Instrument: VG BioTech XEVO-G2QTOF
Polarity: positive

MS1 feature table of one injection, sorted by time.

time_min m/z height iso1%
4.48 137.097 2.5e2 -
4.48 737.342 1.3e2 -
4.48 89.506 1.2e2 -
4.49 149.044 2.9e2 -
4.49 141.956 1.7e2 -
4.49 182.982 1.6e2 -
4.49 365.146 1.3e2 -
4.50 130.966 3.9e2 -
4.50 592.300 2.9e2 -
4.50 919.485 2.5e2 -
4.50 141.094 2.2e2 -
4.50 711.272 3.1e2 -
4.50 149.040 2.0e2 -
4.50 130.049 1.4e2 -
4.50 197.113 1.4e2 -
4.50 186.958 2.5e2 -
4.50 137.093 1.7e2 -
4.50 851.303 1.2e2 -
4.50 184.986 1.2e2 -
4.50 255.157 1.3e2 -
4.51 224.165 1.5e2 -
4.51 739.329 3.2e2 -
4.51 740.350 2.6e2 -
4.51 648.213 1.4e2 -
4.51 199.988 1.3e2 -
4.51 147.931 1.3e2 -
4.51 149.131 1.6e2 -
4.52 594.310 2.7e2 -
4.52 171.151 1.6e2 -
4.52 546.250 1.4e2 -
4.52 411.176 3.9e2 -
4.52 577.300 3.3e2 -
4.53 119.083 2.5e2 -
4.53 920.492 1.5e2 -
4.53 919.503 3.1e2 -
4.53 109.102 1.6e2 -
4.53 102.010 1.4e2 -
4.53 469.141 1.3e2 -
4.54 740.336 3.1e2 21
4.54 109.099 1.3e2 -
4.56 595.380 2.3e2 27
4.56 233.119 1.7e2 -
4.57 574.288 2.2e2 -
4.57 89.506 1.7e2 -
4.57 128.948 2.6e2 -
4.57 163.039 2.5e2 -
4.57 595.396 1.7e2 -
4.57 810.348 1.6e2 -
4.57 550.213 1.4e2 -
4.57 365.138 1.3e2 -
4.57 191.140 1.2e2 -
4.57 186.955 2.7e2 -
4.57 182.985 2.5e2 -
4.57 171.994 2.0e2 -
4.57 551.234 2.0e2 -
4.57 778.356 1.5e2 -
4.58 112.017 2.9e2 -
4.58 169.973 3.4e2 -
4.58 625.290 2.8e2 -
4.58 190.959 1.2e2 -
4.58 583.222 2.5e2 -
4.58 153.127 2.4e2 -
4.58 551.217 2.0e2 -
4.58 154.990 1.9e2 -
4.58 595.385 1.3e2 -
4.59 549.216 3.7e2 -
4.59 590.290 3.4e2 -
4.59 583.215 2.5e2 47
4.59 254.153 1.8e2 -
4.59 90.507 1.7e2 -
4.59 143.036 1.6e2 -
4.59 834.277 1.4e2 69
4.59 159.964 1.2e2 -
4.59 202.946 1.9e2 -
4.59 125.095 1.3e2 -
4.59 184.982 1.3e2 -
4.59 592.278 3.2e2 31
4.60 550.220 1.6e2 -
4.60 265.160 1.2e2 -
4.61 169.084 2.6e2 -
4.61 286.636 1.7e2 -
4.61 182.981 1.4e2 -
4.61 423.209 1.3e2 -
4.61 123.079 1.4e2 -
4.62 423.254 1.6e2 -
4.62 147.930 1.2e2 -
4.63 422.205 3.0e2 -
4.63 721.331 1.2e2 -
4.64 592.301 1.9e2 -
4.64 576.302 1.6e2 -
4.65 594.310 2.2e2 -
4.65 721.352 1.2e2 -
4.65 102.012 2.0e2 -
4.65 223.989 1.5e2 -
4.65 119.085 1.2e2 -
4.66 777.242 1.5e2 -
4.66 609.299 2.5e2 -
4.66 777.257 1.9e2 -
4.66 90.505 1.3e2 -
4.67 593.293 1.3e2 -
4.67 648.222 1.3e2 -
4.67 143.041 2.4e2 -
4.67 592.310 1.7e2 -
4.67 244.090 1.5e2 -
4.67 175.148 1.5e2 -
4.68 213.148 1.6e2 -
4.68 163.041 1.4e2 -
4.68 139.987 1.2e2 -
4.68 130.971 1.6e2 -
4.68 253.148 1.3e2 -
4.68 130.007 4.1e2 -
4.68 327.236 2.0e2 -
4.68 590.288 2.0e2 -
4.69 186.956 3.4e2 -
4.69 153.128 1.8e2 -
4.69 459.299 1.6e2 -
4.69 253.142 2.0e2 -
4.69 199.990 2.0e2 -
4.69 149.930 1.6e2 -
4.69 89.504 1.4e2 -
4.69 154.989 2.4e2 -
4.69 171.100 1.7e2 -
4.69 143.106 1.4e2 -
4.69 423.282 1.3e2 -
4.70 125.095 1.7e2 -
4.70 224.166 1.7e2 -
4.70 453.261 1.2e2 -
4.70 309.219 1.8e2 -
4.70 345.248 1.5e2 -
4.70 409.170 2.2e2 -
4.70 592.296 2.1e2 -
4.70 423.292 2.1e2 -
4.70 223.985 1.4e2 -
4.70 719.322 1.7e2 -
4.70 102.014 1.6e2 -
4.70 143.068 1.5e2 -
4.71 551.220 3.2e2 -
4.71 834.279 2.3e2 -
4.71 171.993 2.3e2 -
4.71 202.952 1.7e2 -
4.71 738.346 3.4e2 -
4.71 345.242 1.9e2 -
4.71 739.339 1.7e2 -
4.71 181.121 1.3e2 -
4.71 407.257 4.0e2 30
4.71 737.349 3.7e2 -
4.71 365.139 2.4e2 -
4.71 163.042 1.2e2 -
4.72 737.322 4.0e2 -
4.72 533.209 3.4e2 -
4.72 224.160 1.5e2 -
4.72 567.226 1.7e2 -
4.72 110.023 1.6e2 -
4.72 457.215 1.8e2 -
4.72 753.324 1.2e2 -
4.72 365.144 2.9e2 -
4.72 427.320 1.9e2 -
4.72 834.264 1.4e2 -
4.72 163.039 1.4e2 -
4.73 165.126 1.3e2 -
4.73 327.234 1.8e2 -
4.75 110.019 3.7e2 -
4.75 154.993 1.4e2 -
4.76 169.977 4.0e2 -
4.76 125.097 2.3e2 -
4.76 182.984 2.1e2 -
4.76 154.988 2.0e2 -
4.76 199.988 1.7e2 -
4.76 459.311 1.3e2 -
4.76 171.995 2.0e2 -
4.76 197.119 1.3e2 -
4.76 182.961 1.3e2 -
4.77 458.200 1.2e2 -
4.77 209.155 3.4e2 -
4.77 237.152 1.2e2 -
4.77 723.334 2.2e2 -
4.77 459.290 1.6e2 -
4.78 453.270 1.8e2 -
4.78 472.277 2.3e2 -
4.78 425.273 1.9e2 -
4.78 590.284 1.4e2 -
4.78 190.958 1.2e2 -
4.79 170.089 3.0e2 -
4.79 489.283 2.9e2 -
4.79 224.162 1.5e2 -
4.79 184.980 1.4e2 -
4.79 663.304 3.6e2 -
4.79 425.255 1.6e2 -
4.79 459.319 1.5e2 -
4.79 487.274 1.3e2 -
4.80 186.956 2.3e2 -
4.80 723.349 2.1e2 -
4.80 441.288 1.8e2 -
4.80 239.180 1.5e2 -
4.80 427.165 1.8e2 -
4.80 125.094 1.7e2 -
4.80 739.341 1.7e2 -
4.80 435.254 3.5e2 -
4.80 90.506 2.4e2 -
4.80 625.205 2.2e2 -
